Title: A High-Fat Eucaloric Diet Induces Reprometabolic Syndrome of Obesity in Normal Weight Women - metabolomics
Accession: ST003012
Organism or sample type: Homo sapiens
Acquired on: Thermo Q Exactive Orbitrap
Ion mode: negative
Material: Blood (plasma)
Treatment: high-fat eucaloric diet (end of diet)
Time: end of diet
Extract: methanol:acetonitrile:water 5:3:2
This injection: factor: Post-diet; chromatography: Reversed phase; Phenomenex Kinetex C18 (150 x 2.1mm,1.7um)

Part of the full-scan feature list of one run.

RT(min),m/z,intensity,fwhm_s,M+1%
1.22,199.850,1.2e4,8,-
1.22,122.032,1.2e4,12,-
1.22,156.004,1.1e4,14,-
1.22,236.878,1.1e4,21,-
1.23,124.014,3.1e4,29,-
1.23,155.946,2.4e4,35,-
1.26,85.003,3.9e5,37,3
1.26,90.018,8.3e4,31,-
1.26,93.008,5.1e4,6,-
1.26,112.003,3.8e4,32,-
1.26,96.019,3.5e4,32,-
1.26,156.040,2.7e4,31,-
1.26,137.054,1.9e4,31,-
1.26,115.002,1.7e4,13,-
1.26,171.040,1.7e4,25,-
1.26,206.944,1.5e4,33,-
1.26,177.041,1.3e4,7,-
1.26,83.026,1.2e4,2,-
1.26,108.027,1.1e4,7,-
1.26,213.113,1.1e4,8,-
1.26,159.102,1.0e4,5,-
1.26,97.930,1.0e4,6,-
1.28,94.982,1.5e4,7,-
1.29,88.987,1.8e5,5,-
1.29,96.976,9.7e4,7,-
1.29,141.029,6.1e4,34,-
1.29,92.964,3.1e4,28,-
1.29,73.039,2.2e4,32,-
1.29,118.013,1.9e4,35,-
1.29,145.024,1.4e4,30,-
1.29,116.053,1.3e4,26,-
1.29,123.030,1.2e4,29,-
1.29,163.952,1.2e4,17,-
1.29,176.046,1.2e4,7,-
1.30,110.974,5.1e4,28,-
1.30,243.909,3.8e4,30,-
1.30,196.885,3.4e4,38,-
1.30,107.049,2.7e4,12,-
1.30,114.038,2.2e4,21,-
1.30,79.956,1.5e4,10,-
